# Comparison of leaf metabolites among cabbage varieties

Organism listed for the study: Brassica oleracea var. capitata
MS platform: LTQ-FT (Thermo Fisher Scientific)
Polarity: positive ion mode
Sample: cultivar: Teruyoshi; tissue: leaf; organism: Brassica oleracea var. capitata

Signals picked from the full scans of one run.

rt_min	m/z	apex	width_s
3.26	267.951	2.8e4	6
3.28	984.314	2.9e3	19
3.34	236.184	2.5e4	7
3.34	1102.618	5.4e3	21
3.34	821.863	2.4e3	13
3.39	821.389	2.2e3	11
3.42	810.340	2.4e4	14
3.42	309.986	1.1e4	16
3.42	829.894	4.7e3	24
3.45	380.024	2.0e3	17
3.52	1101.617	1.1e4	28
3.52	822.393	3.7e3	14
3.52	1126.550	2.9e3	10
3.55	540.612	2.7e4	6
3.55	380.032	1.7e4	11
3.55	811.901	1.2e4	10
3.55	307.989	1.1e4	6
3.55	610.319	3.1e3	17
3.55	812.378	3.1e3	40
3.63	265.956	2.5e3	8
3.63	821.361	1.9e3	28
3.68	1122.549	4.4e3	25
3.68	1217.472	4.2e3	12
3.68	1217.645	2.9e3	23
3.68	1124.801	2.2e3	22
3.68	312.991	2.0e3	17
3.73	613.276	3.3e3	23
3.73	625.253	2.8e3	16
3.73	1234.548	1.6e3	11
3.76	609.229	4.6e3	14
3.78	812.405	4.9e3	19
3.81	1123.534	6.3e3	12
3.81	844.459	4.2e3	56
3.84	810.339	3.5e4	7
3.84	540.947	3.5e4	7
3.84	235.183	3.3e4	7
3.84	380.032	2.7e4	14
3.84	1362.270	2.5e4	8
3.84	810.456	2.3e4	10
3.84	1101.632	2.1e4	24
3.84	834.912	1.7e4	8
3.84	269.948	1.5e4	14
3.84	313.992	1.3e4	8
3.84	579.271	1.3e4	8
3.84	309.986	1.2e4	8
3.84	810.980	9.0e3	7
3.84	609.220	7.9e3	14
3.84	1101.559	6.4e3	22
3.84	1103.632	5.7e3	16
3.84	308.977	5.6e3	12
3.84	984.312	4.5e3	14
3.84	311.982	4.0e3	17
3.84	1118.652	3.6e3	10
3.84	1217.608	3.4e3	17
3.86	376.032	5.5e3	27
3.89	223.534	4.2e3	28
3.92	821.867	1.6e3	11
3.99	818.395	4.5e3	20
3.99	1127.695	3.6e3	19
4.02	223.530	2.2e3	11
4.04	380.032	1.9e4	14
4.04	307.989	1.2e4	9
4.04	377.041	1.1e4	6
4.04	1081.223	5.9e3	26
4.04	267.953	4.7e3	5
4.04	1123.059	3.8e3	14
4.04	818.369	3.5e3	14
4.07	310.003	1.1e4	50
4.07	1080.890	7.7e3	14
4.07	829.391	6.5e3	12
4.07	1125.545	4.7e3	14
4.07	821.890	4.0e3	11
4.07	236.179	3.4e3	20
4.07	821.854	2.3e3	14
4.07	810.074	1.9e3	14
4.10	1123.720	2.0e4	30
4.10	1217.522	7.8e3	14
4.10	810.477	7.1e3	14
4.10	376.043	7.0e3	14
4.10	608.276	6.8e3	11
4.10	1361.214	6.3e3	16
4.10	265.956	3.8e3	18
4.10	1123.798	2.8e3	16
4.10	312.991	2.1e3	19
4.12	1115.058	2.9e4	14
4.12	810.958	1.6e4	14
4.12	834.411	1.5e4	10
4.12	607.265	1.5e4	83
4.12	308.978	4.9e3	10
4.12	223.535	3.4e3	20
4.12	376.046	2.7e3	46
4.12	1218.464	2.6e3	14
4.15	810.339	3.9e4	10
4.15	1360.767	3.3e4	14
4.15	235.183	3.3e4	14
4.15	641.272	2.0e4	14
4.15	377.042	1.7e4	9
4.15	1102.635	1.4e4	23
4.15	269.948	1.3e4	6
4.15	1120.732	1.2e4	14
